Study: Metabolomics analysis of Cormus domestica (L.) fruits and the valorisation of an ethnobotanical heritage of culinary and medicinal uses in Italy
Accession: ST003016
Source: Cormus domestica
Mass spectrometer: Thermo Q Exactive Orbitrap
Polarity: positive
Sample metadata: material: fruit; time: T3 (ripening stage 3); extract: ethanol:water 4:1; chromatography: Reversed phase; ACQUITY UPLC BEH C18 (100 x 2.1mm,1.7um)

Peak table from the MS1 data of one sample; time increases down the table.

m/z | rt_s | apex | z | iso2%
243.096 | 526 | 2.6e6 | 2 | -
458.253 | 526 | 1.0e6 | - | -
346.310 | 526 | 8.2e6 | 1 | -
135.080 | 526 | 4.0e6 | 1 | -
867.371 | 526 | 3.1e6 | 1 | 21
488.300 | 526 | 2.1e6 | 1 | -
523.130 | 526 | 1.6e6 | 1 | 54
505.181 | 526 | 1.5e6 | 1 | -
476.264 | 527 | 8.7e6 | 1 | 4
474.285 | 527 | 8.5e6 | 1 | 6
119.085 | 527 | 5.6e6 | 1 | -
462.248 | 527 | 5.2e6 | 1 | -
444.238 | 527 | 5.0e6 | 1 | -
846.442 | 527 | 3.1e6 | 1 | 19
281.138 | 527 | 2.9e6 | 1 | -
499.164 | 527 | 2.9e6 | 1 | -
515.136 | 527 | 1.3e6 | 1 | 34
107.085 | 527 | 1.0e6 | - | -
299.149 | 527 | 9.8e5 | - | -
333.203 | 527 | 1.2e6 | 1 | -
173.985 | 528 | 4.6e6 | - | -
614.441 | 528 | 1.7e6 | 1 | -
211.169 | 528 | 9.2e5 | - | -
274.274 | 529 | 9.5e5 | - | -
102.128 | 529 | 5.9e6 | - | -
348.326 | 529 | 5.8e6 | 1 | -
173.985 | 529 | 4.2e6 | 1 | -
144.948 | 530 | 2.9e6 | - | -
318.279 | 530 | 2.5e6 | 1 | -
419.240 | 530 | 1.6e6 | 1 | -
207.135 | 530 | 1.3e6 | - | -
151.005 | 531 | 4.5e6 | - | -
186.221 | 531 | 1.5e6 | - | -
212.237 | 531 | 1.4e6 | - | -
223.166 | 531 | 1.4e6 | - | -
263.198 | 531 | 1.2e6 | - | -
509.323 | 531 | 1.1e6 | 1 | -
252.229 | 531 | 7.8e6 | 1 | -
295.227 | 531 | 1.9e6 | 1 | -
231.246 | 531 | 1.7e6 | - | -
323.219 | 532 | 3.7e6 | 1 | -
527.334 | 532 | 1.5e6 | 1 | -
338.261 | 532 | 1.7e6 | 1 | -
162.991 | 532 | 1.3e6 | - | -
296.219 | 533 | 2.3e6 | 1 | -
301.285 | 533 | 1.5e6 | - | -
228.196 | 533 | 1.1e6 | - | -
186.185 | 533 | 1.7e6 | - | -
335.219 | 534 | 3.4e6 | 1 | -
241.177 | 534 | 1.4e6 | - | -
330.264 | 534 | 1.1e6 | - | -
361.198 | 534 | 1.5e6 | 1 | -
271.226 | 535 | 3.1e6 | 1 | -
367.245 | 535 | 9.6e5 | - | -
247.167 | 535 | 1.1e6 | - | -
257.211 | 535 | 1.4e6 | 1 | -
237.146 | 535 | 1.3e6 | - | -
256.263 | 535 | 1.0e6 | - | -
254.248 | 536 | 4.8e6 | 1 | -
265.177 | 536 | 1.7e6 | 1 | -
249.182 | 537 | 5.2e6 | 1 | -
191.179 | 537 | 1.2e6 | - | -
198.185 | 537 | 1.1e6 | - | -
209.190 | 537 | 9.8e5 | - | -
299.162 | 538 | 6.4e6 | 1 | -
221.117 | 538 | 2.6e6 | 1 | -
294.206 | 538 | 2.4e6 | 1 | -
338.260 | 538 | 2.0e6 | 1 | 34
337.235 | 538 | 1.3e6 | 1 | -
141.958 | 538 | 2.7e6 | - | -
101.008 | 538 | 2.0e6 | - | -
297.242 | 539 | 3.6e6 | 1 | -
311.161 | 539 | 1.3e6 | - | -
319.224 | 539 | 6.5e6 | 1 | -
289.179 | 539 | 1.0e6 | - | -
359.240 | 540 | 7.3e6 | 1 | -
851.397 | 540 | 1.4e6 | 1 | -
415.211 | 540 | 6.0e6 | 1 | -
230.248 | 540 | 6.0e6 | 1 | -
354.285 | 540 | 4.6e6 | 1 | -
149.096 | 540 | 4.5e6 | 1 | -
453.167 | 540 | 3.0e6 | 1 | -
227.164 | 541 | 5.6e6 | 1 | -
213.148 | 541 | 1.7e6 | - | -
409.256 | 541 | 1.7e6 | - | -
357.201 | 541 | 1.3e6 | - | -
295.227 | 542 | 3.1e6 | 1 | -
195.138 | 542 | 2.7e6 | 1 | -
330.263 | 542 | 1.6e6 | 1 | -
309.242 | 542 | 1.2e6 | 1 | -
149.132 | 542 | 1.1e6 | - | -
318.279 | 542 | 5.0e6 | 1 | -
259.167 | 542 | 1.4e6 | - | -
277.216 | 542 | 1.1e6 | - | -
249.182 | 542 | 6.8e6 | 1 | -
338.261 | 542 | 3.1e6 | 1 | 29
141.958 | 542 | 2.8e6 | - | -
325.198 | 542 | 1.9e6 | 1 | -
333.203 | 542 | 1.6e6 | - | -
191.179 | 542 | 1.5e6 | - | -
269.172 | 542 | 1.2e6 | - | -
209.190 | 542 | 1.0e6 | - | -
135.117 | 542 | 1.0e6 | - | -
223.205 | 542 | 9.9e5 | - | -
209.153 | 543 | 1.2e6 | - | -
76.074 | 543 | 2.0e6 | - | -
274.274 | 543 | 1.0e6 | - | -
348.326 | 543 | 5.0e6 | 1 | -
221.190 | 543 | 1.0e6 | - | -
125.986 | 544 | 3.6e6 | - | -
212.237 | 544 | 2.8e6 | 1 | -
76.074 | 544 | 3.1e6 | - | -
76.324 | 544 | 9.3e5 | - | -
145.049 | 544 | 3.6e6 | - | -
134.096 | 544 | 1.4e6 | - | -
306.892 | 544 | 1.0e6 | - | -
281.173 | 544 | 9.4e5 | - | -
241.177 | 545 | 4.1e6 | 1 | -
282.279 | 545 | 7.4e6 | - | -
91.052 | 545 | 2.8e6 | - | -
183.135 | 545 | 2.1e6 | - | -
141.958 | 546 | 2.4e6 | - | -
605.335 | 546 | 1.2e6 | 1 | -
506.384 | 546 | 1.1e6 | 1 | -
579.327 | 546 | 1.0e6 | 1 | -
471.346 | 546 | 6.4e6 | 1 | -
453.336 | 546 | 2.0e6 | 1 | -
292.224 | 546 | 1.4e6 | - | -
272.258 | 547 | 2.4e6 | 1 | -
294.240 | 547 | 1.1e6 | - | -
335.219 | 547 | 3.2e6 | 1 | -
325.198 | 547 | 2.7e6 | 1 | -
267.156 | 547 | 1.8e6 | - | -
140.068 | 547 | 1.6e6 | - | -
349.060 | 548 | 1.1e6 | 1 | -
327.078 | 548 | 9.0e5 | - | -
302.284 | 548 | 2.9e6 | 1 | -
338.260 | 549 | 2.9e6 | 1 | 35
141.958 | 549 | 2.5e6 | - | -
257.151 | 549 | 2.6e6 | 1 | -
267.193 | 549 | 9.3e5 | - | -
331.188 | 550 | 1.6e6 | 1 | -
365.136 | 550 | 1.9e6 | 1 | -
290.284 | 550 | 1.7e6 | 1 | -
271.167 | 551 | 1.3e6 | - | -
127.039 | 551 | 4.3e6 | - | -
203.106 | 551 | 9.3e5 | - | -
277.180 | 551 | 8.5e6 | 1 | -
348.326 | 551 | 7.8e6 | 1 | -
173.985 | 551 | 3.6e6 | - | -
489.357 | 551 | 1.8e6 | 1 | -
161.096 | 551 | 1.7e6 | - | -
471.346 | 552 | 1.0e6 | 1 | -
244.263 | 552 | 1.2e6 | - | -
437.193 | 553 | 4.6e6 | 1 | -
338.260 | 553 | 1.0e6 | 1 | -
267.156 | 553 | 1.9e6 | 1 | -
361.198 | 553 | 1.6e6 | 1 | -
293.209 | 554 | 2.6e6 | 1 | -
141.958 | 554 | 2.3e6 | - | -
353.230 | 554 | 1.0e6 | - | -
287.198 | 554 | 1.3e6 | - | -
365.277 | 555 | 5.6e6 | 1 | -
249.185 | 555 | 5.5e6 | 1 | -
271.167 | 555 | 2.3e6 | 1 | -
301.177 | 555 | 1.3e6 | 1 | -
343.295 | 555 | 5.5e6 | 1 | -
340.248 | 555 | 1.1e6 | - | -
294.240 | 555 | 9.5e5 | - | -
378.321 | 555 | 9.3e5 | 1 | -
173.985 | 556 | 3.6e6 | - | -
281.172 | 556 | 1.6e6 | - | -
306.279 | 557 | 7.4e6 | 1 | -
141.958 | 557 | 2.4e6 | - | -
453.336 | 557 | 2.2e6 | 1 | -
309.203 | 557 | 3.2e6 | 1 | -
354.255 | 557 | 9.3e5 | - | -
342.263 | 557 | 8.9e5 | - | -
357.201 | 557 | 3.4e6 | 1 | -
277.216 | 557 | 2.9e6 | 1 | -
333.203 | 557 | 2.5e6 | 1 | -
383.210 | 557 | 1.8e6 | 1 | -
393.261 | 557 | 1.3e6 | 1 | -
309.242 | 558 | 2.3e6 | 1 | -
256.263 | 558 | 1.8e6 | 1 | -
267.156 | 558 | 1.7e6 | - | -
311.221 | 558 | 1.4e6 | - | -
219.174 | 558 | 1.2e6 | - | -
397.190 | 558 | 9.6e5 | - | -
195.138 | 558 | 4.2e6 | 1 | -
213.149 | 558 | 1.7e6 | - | -
277.120 | 558 | 1.9e6 | 1 | -
191.085 | 558 | 5.3e6 | 1 | -
221.151 | 559 | 1.8e6 | - | -
279.193 | 559 | 1.4e6 | 1 | -
340.357 | 559 | 8.9e5 | - | -
457.277 | 559 | 9.2e5 | - | -
349.235 | 560 | 1.7e6 | 1 | -
338.266 | 560 | 1.1e6 | - | -
343.154 | 560 | 1.5e6 | 1 | -
289.214 | 560 | 1.3e6 | - | -
163.075 | 561 | 4.8e6 | 1 | -
141.958 | 561 | 2.3e6 | - | -
381.261 | 561 | 1.5e6 | 1 | -
162.991 | 561 | 1.3e6 | - | -
273.146 | 561 | 3.6e6 | 1 | -
195.102 | 561 | 3.4e6 | 1 | -
379.245 | 561 | 2.6e6 | 1 | -
185.057 | 561 | 1.2e6 | - | -
318.315 | 562 | 2.3e6 | 1 | -
200.201 | 562 | 2.0e6 | - | -
509.323 | 562 | 5.0e6 | 1 | 5
161.096 | 562 | 2.9e6 | 1 | -
302.305 | 562 | 2.2e6 | 1 | -
255.193 | 563 | 1.6e6 | 1 | -
201.088 | 563 | 3.6e6 | 1 | -
159.117 | 563 | 2.5e6 | 1 | -
284.222 | 563 | 1.5e6 | - | -
305.151 | 563 | 1.4e6 | - | -
177.127 | 563 | 1.4e6 | - | -
312.253 | 563 | 1.3e6 | - | -
175.111 | 563 | 9.0e5 | - | -
162.992 | 564 | 1.3e6 | - | -
273.182 | 564 | 1.2e6 | - | -
125.986 | 564 | 4.0e6 | - | -
342.373 | 564 | 1.0e6 | - | -
296.258 | 564 | 9.5e5 | - | -
255.243 | 565 | 1.6e6 | 1 | -
251.164 | 565 | 1.2e6 | 1 | -
141.958 | 566 | 2.4e6 | - | -
511.339 | 566 | 5.3e6 | 1 | -
363.111 | 566 | 1.4e6 | - | -
163.039 | 567 | 8.0e6 | 1 | -
181.049 | 567 | 7.3e6 | 1 | -
579.292 | 567 | 5.3e6 | 1 | -
205.086 | 567 | 4.6e6 | 1 | -
317.115 | 567 | 3.9e6 | 1 | -
324.217 | 567 | 3.7e6 | 1 | -
369.128 | 567 | 1.3e6 | - | -
293.210 | 567 | 1.2e6 | - | -
311.221 | 567 | 1.2e6 | - | -
223.097 | 567 | 1.1e6 | - | -
361.198 | 567 | 1.1e6 | - | -
346.310 | 567 | 9.9e5 | - | -
135.080 | 567 | 9.6e5 | - | -
453.336 | 567 | 9.6e5 | 1 | -
310.201 | 567 | 9.6e5 | - | -
333.203 | 567 | 3.9e6 | 1 | -
338.232 | 567 | 2.8e6 | 1 | -
286.274 | 567 | 1.4e6 | - | -
569.381 | 567 | 9.3e5 | - | -
338.266 | 567 | 2.5e6 | - | -
391.245 | 567 | 1.1e6 | - | -
217.104 | 567 | 9.8e5 | - | -
305.211 | 568 | 8.3e6 | 1 | -
455.159 | 568 | 1.6e6 | 1 | 35
349.271 | 568 | 4.8e6 | 1 | -
141.958 | 568 | 2.4e6 | - | -
335.125 | 569 | 8.5e6 | 1 | -
313.143 | 569 | 3.1e6 | 1 | -
98.984 | 569 | 1.5e6 | - | -
211.109 | 569 | 1.0e6 | - | -
309.279 | 569 | 9.4e5 | - | -
524.443 | 569 | 2.2e6 | 1 | -
326.245 | 569 | 1.7e6 | - | -
280.261 | 570 | 6.2e6 | 1 | -
318.240 | 570 | 4.7e6 | 1 | -
296.258 | 570 | 1.5e6 | 1 | -
240.268 | 570 | 1.2e6 | - | -
141.958 | 570 | 2.1e6 | - | -
295.167 | 570 | 1.5e6 | - | -
271.220 | 570 | 1.3e6 | - | -
259.190 | 571 | 3.1e6 | 1 | -
281.172 | 571 | 8.4e6 | 1 | -
323.219 | 571 | 1.3e6 | - | -
337.235 | 571 | 9.1e5 | - | -
559.324 | 571 | 8.9e5 | - | -
317.115 | 571 | 7.5e6 | 1 | 7
338.232 | 571 | 4.4e6 | 1 | -
363.111 | 571 | 2.9e6 | 1 | -
310.235 | 571 | 2.3e6 | 1 | -
369.128 | 571 | 2.2e6 | 1 | -
387.078 | 571 | 1.3e6 | - | -
379.083 | 571 | 1.0e6 | - | -
395.137 | 571 | 9.8e5 | - | -
324.216 | 572 | 5.6e6 | 1 | -
338.266 | 572 | 4.6e6 | 1 | -
121.028 | 572 | 1.5e6 | - | -
288.253 | 572 | 1.3e6 | - | -
265.177 | 572 | 1.1e6 | - | -
310.201 | 572 | 2.0e6 | - | -
251.200 | 572 | 6.8e6 | 1 | -
377.266 | 572 | 3.0e6 | 1 | -
141.958 | 572 | 2.3e6 | - | -
391.245 | 572 | 2.0e6 | 1 | -
191.179 | 572 | 1.7e6 | - | -
347.255 | 573 | 1.8e6 | 1 | -
393.261 | 573 | 1.5e6 | 1 | -
493.328 | 574 | 1.7e6 | 1 | -
315.194 | 574 | 1.2e6 | 1 | -
346.310 | 575 | 1.4e6 | 1 | -
141.958 | 575 | 2.1e6 | - | -
293.245 | 575 | 1.4e6 | - | -
359.255 | 575 | 9.0e5 | - | -
258.279 | 576 | 5.7e6 | 1 | -
162.991 | 576 | 1.2e6 | - | -
361.222 | 576 | 4.6e6 | 1 | -
320.256 | 576 | 2.2e6 | 1 | -
378.248 | 576 | 1.2e6 | - | -
240.268 | 576 | 9.1e5 | - | -
348.326 | 576 | 5.5e6 | 1 | -
333.203 | 576 | 5.0e6 | 1 | -
83.082 | 576 | 1.6e6 | - | -
91.054 | 577 | 2.9e6 | 1 | -
293.172 | 577 | 2.9e6 | 1 | -
495.344 | 577 | 1.2e6 | 1 | -
311.221 | 577 | 9.6e5 | - | -
200.201 | 577 | 8.2e6 | 1 | -
277.216 | 577 | 4.4e6 | 1 | -
222.183 | 577 | 4.2e6 | 1 | -
91.052 | 577 | 1.7e6 | - | -
291.193 | 577 | 1.7e6 | 1 | -
317.208 | 577 | 4.6e6 | 1 | -
393.261 | 578 | 2.4e6 | 1 | -
295.188 | 578 | 1.4e6 | - | -
293.209 | 578 | 6.9e6 | 1 | -
285.242 | 578 | 3.0e6 | 1 | -
271.226 | 578 | 1.5e6 | - | -
149.023 | 580 | 4.4e6 | - | -
141.958 | 580 | 1.9e6 | - | -
287.198 | 580 | 1.3e6 | - | -
284.331 | 580 | 1.3e6 | 1 | -
495.344 | 580 | 1.2e6 | 1 | -
473.362 | 580 | 2.2e6 | 1 | -
455.351 | 580 | 2.0e6 | 1 | -
365.266 | 581 | 4.1e6 | 1 | -
318.240 | 582 | 2.3e6 | 1 | -
141.958 | 582 | 1.7e6 | - | -
185.114 | 582 | 1.4e6 | - | -
157.083 | 582 | 1.7e6 | - | -
303.169 | 582 | 1.7e6 | - | -
235.166 | 582 | 1.4e6 | - | -
281.187 | 582 | 1.0e6 | - | -
313.274 | 583 | 2.6e6 | 1 | -
299.258 | 583 | 1.5e6 | - | -
173.078 | 583 | 1.3e6 | - | -
379.282 | 583 | 1.3e6 | 1 | -
340.282 | 584 | 8.5e6 | 1 | -
265.177 | 584 | 1.6e6 | - | -
305.245 | 584 | 9.4e5 | - | -
467.349 | 584 | 1.3e6 | 1 | -
281.247 | 584 | 1.0e6 | 1 | -
320.256 | 585 | 5.5e6 | 1 | -
280.263 | 585 | 2.2e6 | 1 | -
214.216 | 585 | 1.8e6 | - | -
334.310 | 585 | 1.0e6 | - | -
345.203 | 585 | 1.6e6 | 1 | -
311.162 | 585 | 1.5e6 | - | -
349.235 | 585 | 4.8e6 | 1 | -
310.237 | 585 | 3.6e6 | 1 | -
255.232 | 585 | 1.3e6 | - | -
107.049 | 585 | 1.3e6 | - | -
318.264 | 585 | 1.1e6 | - | -
228.232 | 585 | 1.0e6 | - | -
290.232 | 586 | 4.6e6 | 1 | -
291.193 | 586 | 3.1e6 | 1 | -
231.159 | 586 | 2.8e6 | 1 | -
104.107 | 586 | 2.0e6 | - | -
139.112 | 586 | 1.4e6 | - | -
315.156 | 586 | 1.3e6 | - | -
121.101 | 586 | 1.2e6 | - | -
302.232 | 586 | 9.6e5 | - | -
488.274 | 586 | 9.1e5 | - | -
757.471 | 586 | 9.0e5 | - | -
361.271 | 586 | 5.0e6 | 1 | -
149.023 | 586 | 4.4e6 | - | -
305.131 | 586 | 3.2e6 | 1 | -
339.289 | 586 | 3.1e6 | 1 | -
466.292 | 586 | 1.8e6 | 1 | -
356.316 | 586 | 1.0e6 | - | -
409.765 | 586 | 9.8e5 | - | -
339.190 | 586 | 6.8e6 | 1 | -
179.143 | 586 | 5.1e6 | 1 | -
283.149 | 586 | 4.4e6 | 1 | -
309.242 | 586 | 3.8e6 | 1 | -
365.200 | 586 | 2.5e6 | 1 | -
434.256 | 586 | 2.4e6 | 2 | -
354.300 | 586 | 1.8e6 | 1 | -
412.243 | 586 | 1.5e6 | 2 | -
333.182 | 586 | 1.1e6 | - | -
342.222 | 586 | 1.1e6 | - | -
389.166 | 586 | 1.1e6 | - | -
107.070 | 586 | 9.5e5 | - | -
349.222 | 586 | 9.4e5 | - | -
456.269 | 587 | 3.1e6 | 2 | -
453.791 | 587 | 2.2e6 | 2 | -
611.428 | 587 | 1.8e6 | - | -
247.227 | 587 | 1.6e6 | - | -
431.778 | 587 | 1.6e6 | 2 | -
379.179 | 587 | 1.2e6 | - | -
